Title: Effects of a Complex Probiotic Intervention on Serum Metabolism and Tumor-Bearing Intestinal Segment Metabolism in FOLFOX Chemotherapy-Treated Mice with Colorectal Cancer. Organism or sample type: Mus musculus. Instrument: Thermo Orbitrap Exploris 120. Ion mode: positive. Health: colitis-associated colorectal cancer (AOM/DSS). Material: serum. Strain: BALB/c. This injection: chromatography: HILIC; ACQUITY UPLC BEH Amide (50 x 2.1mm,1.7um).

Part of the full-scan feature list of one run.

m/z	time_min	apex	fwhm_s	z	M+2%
408.169	2.25	1.4e5	2	-	-
204.077	2.25	1.0e5	28	-	-
512.986	2.25	9.1e4	4	-	-
121.032	2.25	8.5e4	6	-	-
108.056	2.26	2.3e6	33	1	-
130.097	2.26	1.0e6	14	1	-
125.071	2.26	8.2e5	32	-	-
131.082	2.26	7.9e5	32	1	-
97.040	2.26	4.0e5	24	-	-
330.228	2.26	3.9e5	4	-	-
81.045	2.26	2.7e5	33	-	-
538.387	2.26	2.1e5	3	-	-
102.055	2.26	1.7e5	22	-	-
542.339	2.26	1.7e5	5	3	-
557.012	2.26	1.7e5	5	3	-
114.128	2.26	1.2e5	4	-	-
272.186	2.26	1.2e5	5	-	-
195.113	2.26	9.3e4	6	-	-
170.129	2.26	8.3e4	11	-	-
282.049	2.27	2.2e6	4	1	7
266.075	2.27	2.2e6	4	1	-
194.037	2.27	1.9e6	3	-	-
211.063	2.27	8.4e5	3	-	-
552.330	2.27	8.0e5	4	1	-
196.034	2.27	6.1e5	3	-	-
509.161	2.27	3.8e5	3	-	-
220.137	2.27	3.6e5	3	-	-
172.097	2.27	1.8e5	4	-	-
267.059	2.27	1.4e5	4	-	-
571.688	2.27	1.4e5	7	3	-
804.488	2.27	1.2e5	8	2	-
206.118	2.27	1.2e5	4	-	-
181.109	2.27	1.2e5	31	-	-
357.153	2.27	1.2e5	4	-	-
361.118	2.27	9.9e4	4	-	-
367.027	2.27	8.8e4	3	-	-
351.053	2.27	7.1e4	3	-	-
144.066	2.28	1.1e6	7	1	-
402.286	2.28	8.9e5	3	1	-
400.270	2.28	4.6e5	3	1	-
474.226	2.28	4.0e5	3	-	-
365.161	2.28	1.9e5	3	-	-
586.363	2.28	8.8e4	8	3	-
332.243	2.30	1.5e6	3	-	-
510.356	2.30	2.0e5	3	-	-
102.066	2.30	1.6e5	16	-	-
150.077	2.30	9.1e4	4	-	-
175.063	2.31	6.5e5	3	-	-
826.501	2.31	8.0e4	8	2	-
236.165	2.32	3.4e5	5	-	-
359.229	2.32	2.8e5	3	-	-
294.170	2.32	2.6e5	3	-	-
398.254	2.32	1.5e5	5	-	-
285.131	2.32	9.7e4	3	-	-
258.109	2.33	3.7e5	4	-	-
143.082	2.33	2.0e5	32	-	-
119.064	2.33	1.5e5	13	-	-
608.321	2.33	1.1e5	4	-	-
601.038	2.33	6.1e4	10	3	-
87.092	2.35	2.8e5	11	-	-
87.055	2.35	2.7e5	33	-	-
151.087	2.35	2.0e5	14	-	-
216.077	2.35	8.7e4	14	-	-
359.150	2.35	7.1e4	4	-	-
292.950	2.35	6.8e4	3	-	-
129.102	2.36	4.5e5	4	-	-
88.087	2.36	8.3e4	3	-	-
130.098	2.37	1.5e6	4	-	-
448.210	2.37	5.4e5	3	-	-
258.170	2.37	3.4e5	8	1	-
112.087	2.37	3.2e5	4	-	-
316.212	2.37	3.0e5	6	-	-
120.056	2.37	1.8e5	31	-	-
260.053	2.37	1.6e5	9	-	-
170.129	2.37	1.5e5	3	-	-
817.644	2.37	1.1e5	3	-	-
263.139	2.37	1.0e5	3	-	-
292.158	2.37	1.0e5	3	-	-
176.082	2.37	1.0e5	6	-	-
139.098	2.37	8.4e4	5	-	-
203.093	2.37	8.3e4	18	-	-
376.143	2.37	7.5e4	3	-	-
99.092	2.39	3.1e5	14	-	-
244.079	2.39	2.8e5	8	-	-
248.103	2.39	2.6e5	7	-	-
664.347	2.39	1.8e5	3	-	-
434.200	2.39	1.6e5	4	-	-
644.378	2.39	1.4e5	4	-	-
158.154	2.40	1.8e5	20	-	-
270.113	2.40	6.8e4	3	-	-
126.103	2.40	6.6e4	24	-	-
123.941	2.40	6.3e4	26	-	-
176.147	2.41	3.7e5	4	-	-
366.228	2.41	1.7e5	3	-	-
245.099	2.41	1.6e5	4	-	-
204.087	2.41	1.4e5	8	-	-
789.613	2.41	1.2e5	3	-	-
154.061	2.41	8.0e4	3	-	-
162.112	2.41	6.7e4	4	-	-
85.029	2.41	6.5e4	6	-	-
175.087	2.42	3.2e6	6	1	-
192.113	2.42	3.0e6	5	1	-
172.063	2.42	1.9e6	5	-	-
83.060	2.42	8.8e5	35	1	-
191.095	2.42	6.2e5	4	-	-
155.060	2.42	4.4e5	5	-	-
330.228	2.42	2.6e5	5	-	-
174.068	2.42	2.4e5	5	-	-
144.113	2.42	2.2e5	15	-	-
640.346	2.42	2.0e5	5	-	-
388.216	2.42	1.9e5	4	-	-
156.068	2.42	1.6e5	5	-	-
616.347	2.42	1.5e5	3	-	-
161.071	2.42	1.4e5	7	-	-
171.055	2.42	1.2e5	5	-	-
104.992	2.42	1.2e5	19	-	-
118.065	2.42	7.7e4	4	-	-
155.129	2.42	7.4e4	26	-	-
202.180	2.42	7.1e4	31	-	-
187.097	2.42	6.9e4	7	-	-
212.079	2.42	6.6e4	3	-	-
222.098	2.42	6.5e4	6	-	-
759.223	2.42	6.4e4	11	1	-
374.254	2.43	1.4e6	3	1	-
345.135	2.43	3.6e5	5	1	-
326.146	2.43	2.3e5	3	-	-
263.176	2.43	2.0e5	9	-	-
146.060	2.43	1.9e5	5	-	-
356.243	2.43	1.0e5	2	-	-
319.165	2.45	1.5e6	3	-	-
146.118	2.45	4.3e5	4	-	-
184.073	2.45	4.2e5	12	-	-
259.069	2.45	2.1e5	12	-	-
152.071	2.45	2.0e5	25	-	-
263.103	2.45	1.9e5	3	-	-
238.093	2.45	1.9e5	4	-	-
288.253	2.45	1.7e5	4	-	-
362.161	2.45	1.6e5	9	-	-
100.112	2.45	1.5e5	32	-	-
160.097	2.45	1.0e5	4	-	-
495.296	2.45	8.4e4	4	-	-
138.077	2.45	7.1e4	27	-	-
344.151	2.45	6.7e4	10	-	-
260.076	2.45	6.7e4	4	-	-
603.294	2.46	1.7e6	3	1	-
638.331	2.46	1.6e6	3	-	-
643.286	2.46	1.1e6	3	-	-
659.259	2.46	5.4e5	3	-	-
386.200	2.46	1.8e5	3	-	-
94.065	2.46	9.2e4	4	-	-
217.107	2.46	9.0e4	18	-	-
477.276	2.46	8.5e4	3	-	-
185.092	2.46	8.3e4	6	-	-
276.050	2.46	7.1e4	3	-	-
199.108	2.46	6.5e4	32	-	-
200.082	2.46	6.3e4	3	-	-
304.212	2.47	1.8e6	3	-	-
266.139	2.47	7.5e5	3	-	-
301.212	2.47	4.7e5	2	-	-
204.123	2.47	4.6e5	3	-	-
364.177	2.47	8.7e4	3	-	-
133.043	2.47	8.0e4	9	-	-
118.123	2.47	7.8e4	4	-	-
412.210	2.47	6.6e4	3	-	-
90.091	2.48	4.2e5	33	-	-
372.238	2.48	3.4e5	4	-	-
153.063	2.48	2.7e5	28	-	-
152.079	2.48	2.5e5	10	-	-
191.082	2.48	2.3e5	5	-	-
144.102	2.48	1.9e5	7	-	-
144.982	2.48	1.7e5	15	-	-
146.980	2.48	8.0e4	15	-	-
203.022	2.48	6.7e4	24	-	-
168.074	2.48	6.5e4	27	-	-
337.274	2.50	8.5e5	3	-	-
187.048	2.50	1.7e5	16	-	-
120.102	2.50	9.2e4	8	-	-
311.208	2.51	7.0e4	12	-	-
169.037	2.51	6.9e4	24	-	-
132.102	2.52	1.8e6	4	1	-
343.156	2.52	2.9e5	3	-	-
142.086	2.52	1.5e5	10	-	-
300.181	2.52	1.2e5	4	-	-
386.239	2.52	1.2e5	3	-	-
184.108	2.52	9.1e4	30	-	-
280.163	2.52	8.2e4	31	-	-
344.140	2.52	6.4e4	7	-	-
191.085	2.53	3.2e6	3	1	-
659.259	2.53	2.1e6	3	-	-
70.065	2.53	2.1e6	30	1	-
361.274	2.53	1.8e6	3	-	-
227.086	2.53	1.6e6	3	-	-
220.108	2.53	1.5e6	5	1	-
243.060	2.53	1.3e6	3	-	-
113.071	2.53	1.3e6	10	1	-
127.098	2.53	7.8e5	15	-	-
302.196	2.53	6.0e5	4	1	-
165.066	2.53	4.1e5	27	-	-
645.302	2.53	4.0e5	3	1	-
129.066	2.53	3.6e5	33	-	-
110.071	2.53	3.4e5	27	-	-
218.092	2.53	2.9e5	10	-	-
163.050	2.53	2.8e5	33	-	-
193.097	2.53	2.7e5	6	-	-
130.050	2.53	2.5e5	4	-	-
72.081	2.53	2.1e5	35	-	-
104.071	2.53	1.9e5	35	-	-
136.062	2.53	1.7e5	32	-	-
188.082	2.53	1.6e5	33	-	-
148.039	2.53	1.3e5	10	-	-
237.098	2.53	1.1e5	6	-	-
115.087	2.53	1.1e5	14	-	-
232.118	2.53	1.0e5	20	-	-
216.123	2.53	8.4e4	14	-	-
183.113	2.53	8.1e4	8	-	-
580.356	2.53	7.8e4	5	-	-
139.061	2.53	7.3e4	27	-	-
234.087	2.53	7.2e4	6	-	-
211.108	2.53	7.1e4	15	-	-
202.107	2.53	6.6e4	27	-	-
175.985	2.53	6.5e4	14	-	-
141.139	2.53	6.1e4	22	-	-
209.129	2.53	6.1e4	5	-	-
601.336	2.55	2.1e6	3	-	-
244.154	2.55	6.3e5	5	1	-
122.081	2.55	4.5e5	10	-	-
256.097	2.55	3.5e5	3	1	-
98.071	2.55	3.4e5	11	-	-
89.071	2.55	3.0e5	12	-	-
246.134	2.55	2.4e5	10	-	-
282.145	2.55	1.8e5	3	-	-
360.184	2.55	1.7e5	3	-	-
205.061	2.55	1.2e5	5	-	-
268.130	2.55	1.0e5	4	-	-
105.066	2.55	9.7e4	10	-	-
106.086	2.55	7.6e4	10	-	-
141.077	2.55	6.8e4	10	-	-
252.207	2.55	6.2e4	11	-	-
74.071	2.56	9.8e5	3	-	-
86.096	2.56	9.1e5	3	-	-
217.097	2.56	7.1e5	3	1	-
129.102	2.56	2.5e5	10	-	-
112.062	2.56	1.4e5	5	-	-
198.124	2.56	8.8e4	31	-	-
103.087	2.56	8.2e4	15	-	-
182.081	2.56	6.6e4	5	-	-
597.304	2.57	3.0e6	3	1	-
158.118	2.57	2.7e6	3	-	-
192.102	2.57	1.3e6	3	-	-
619.286	2.57	9.6e5	3	1	-
89.035	2.57	7.7e5	6	-	-
284.099	2.57	4.1e5	3	-	-
107.049	2.57	3.1e5	34	-	-
152.057	2.57	1.6e5	3	-	-
191.105	2.57	1.6e5	6	-	-
200.128	2.57	8.7e4	3	-	-
337.142	2.57	8.4e4	6	-	-
231.092	2.57	8.4e4	3	-	-
363.145	2.57	7.7e4	8	-	-
117.102	2.57	6.4e4	24	-	-
345.087	2.58	2.3e6	3	1	-
322.055	2.58	1.6e6	3	1	6
175.119	2.58	1.1e6	3	-	-
306.081	2.58	5.0e5	3	-	-
573.304	2.58	4.7e5	2	-	-
103.054	2.58	4.2e5	3	-	-
85.029	2.58	3.3e5	2	-	-
176.071	2.58	2.9e5	6	-	-
254.136	2.58	2.8e5	2	-	-
173.081	2.58	2.6e5	2	-	-
149.060	2.58	2.5e5	3	-	-
375.099	2.58	2.2e5	3	-	-
131.049	2.58	2.1e5	3	-	-
244.079	2.58	1.9e5	3	-	-
229.038	2.58	1.8e5	3	-	-
85.027	2.58	1.5e5	3	-	-
359.125	2.58	1.4e5	3	-	-
260.053	2.58	1.4e5	4	-	-
286.036	2.58	1.3e5	3	-	-
358.208	2.58	1.2e5	3	-	-
156.077	2.58	1.2e5	9	-	-
174.055	2.58	8.8e4	7	-	-
162.055	2.58	8.8e4	7	-	-
270.110	2.58	8.6e4	3	-	-
402.098	2.58	8.4e4	4	-	-
386.124	2.58	6.1e4	3	-	-
369.112	2.59	4.6e5	3	-	-
148.114	2.59	4.5e5	10	-	-
264.054	2.59	4.4e5	3	-	-
210.050	2.59	3.5e5	3	-	-
171.113	2.59	2.1e5	8	-	-
256.118	2.59	2.1e5	3	-	-
245.060	2.59	2.0e5	3	-	-
213.064	2.59	1.9e5	3	-	-
282.027	2.59	1.1e5	3	-	-
549.176	2.59	1.1e5	3	-	-
289.011	2.59	1.0e5	3	-	-
226.024	2.59	1.0e5	3	-	-
261.217	2.60	3.9e5	3	-	-
402.234	2.60	1.4e5	3	-	-
546.283	2.60	9.3e4	6	-	-
624.236	2.60	8.0e4	12	-	-
333.171	2.60	7.9e4	3	-	-
227.163	2.60	6.8e4	40	-	-
570.283	2.60	6.2e4	8	-	-
270.202	2.61	2.2e6	3	1	-
243.183	2.61	2.0e6	3	1	35
335.128	2.61	2.8e5	3	1	-
249.061	2.61	1.8e5	3	-	-
113.163	2.61	1.1e5	4	-	-
556.442	2.61	8.5e4	12	-	-
358.036	2.61	7.0e4	3	-	-
526.315	2.61	6.6e4	4	-	-
612.183	2.61	6.2e4	12	-	-
198.974	2.63	5.2e5	3	-	-
207.207	2.63	4.2e5	3	-	-
146.060	2.63	3.1e5	3	-	-
170.060	2.63	2.6e5	3	-	-
342.170	2.63	1.8e5	3	-	-
214.948	2.63	1.5e5	3	-	-
248.081	2.63	9.6e4	2	-	-
303.065	2.63	9.3e4	5	-	-
515.191	2.63	8.4e4	5	-	-
232.103	2.63	7.5e4	4	-	-
538.100	2.63	7.4e4	3	-	-
319.153	2.63	7.2e4	3	-	-
226.091	2.63	6.3e4	5	-	-
357.109	2.63	6.3e4	8	-	-
155.010	2.64	2.9e5	3	-	-
345.189	2.64	1.7e5	4	-	-
255.120	2.64	8.3e4	10	-	-
130.086	2.65	5.5e5	2	-	-
222.183	2.65	3.5e5	3	-	-
167.048	2.65	3.1e5	4	-	-
242.100	2.65	2.5e5	5	-	-
233.089	2.65	1.1e5	6	-	-
441.240	2.65	8.4e4	8	-	-
174.160	2.65	6.8e4	6	-	-
273.121	2.66	3.1e6	3	1	7
247.201	2.66	2.2e6	3	1	-
220.118	2.66	1.7e6	3	1	-
261.181	2.66	1.4e6	3	-	-
230.242	2.66	1.4e6	3	1	-
244.221	2.66	1.3e6	3	1	-
216.054	2.66	6.5e5	3	-	-
209.092	2.66	2.4e5	6	-	-
202.107	2.66	2.2e5	3	-	-
200.077	2.66	1.7e5	3	-	-
476.277	2.66	1.3e5	8	-	-
450.262	2.66	8.8e4	6	-	-
192.065	2.66	8.2e4	4	-	-
460.254	2.66	6.3e4	8	-	-
264.082	2.66	6.2e4	3	-	-
266.203	2.67	1.3e6	3	1	-
283.163	2.67	7.2e5	3	-	-
619.288	2.67	3.8e5	3	-	-
338.150	2.67	3.4e5	3	-	-
149.124	2.67	1.9e5	4	-	-
202.155	2.67	1.9e5	4	-	-
182.057	2.67	1.6e5	3	-	-
165.098	2.67	1.5e5	4	-	-
147.117	2.67	1.2e5	10	-	-
307.122	2.67	1.2e5	3	-	-
132.092	2.67	7.3e4	6	-	-
247.176	2.68	3.1e5	4	-	-
292.198	2.68	3.0e5	3	-	-
435.251	2.68	3.0e5	8	1	-
234.127	2.68	1.1e5	3	-	-
337.187	2.68	8.4e4	2	-	-
417.240	2.69	3.6e5	8	1	-
459.251	2.69	2.5e5	8	-	-
244.177	2.69	2.3e5	4	-	-
452.277	2.69	1.9e5	9	1	-
457.233	2.69	1.1e5	11	-	-
263.237	2.69	6.5e4	8	-	-
140.002	2.71	2.4e6	6	1	-
202.119	2.71	1.1e6	6	1	-
176.139	2.71	7.1e5	8	1	-
177.134	2.71	3.4e5	4	-	-
213.063	2.71	3.2e5	6	-	-
183.062	2.71	2.5e5	4	-	-
180.978	2.71	1.9e5	7	-	-
229.037	2.71	1.8e5	4	-	-
393.240	2.71	1.5e5	8	-	-
206.150	2.71	8.1e4	6	-	-
212.079	2.71	6.8e4	5	-	-
205.044	2.71	6.3e4	3	-	-
178.086	2.72	1.8e6	4	1	-
181.028	2.72	1.2e6	15	1	-
132.108	2.72	3.2e5	6	-	-
132.107	2.72	2.4e5	8	-	-
116.107	2.72	2.0e5	4	-	-
158.129	2.72	1.4e5	21	-	-
200.997	2.72	1.2e5	23	-	-
349.166	2.72	1.1e5	8	-	-
252.102	2.72	1.1e5	9	-	-
131.081	2.72	1.0e5	5	-	-
252.052	2.72	1.0e5	4	-	-
158.081	2.72	9.4e4	3	-	-
199.101	2.72	9.4e4	7	-	-
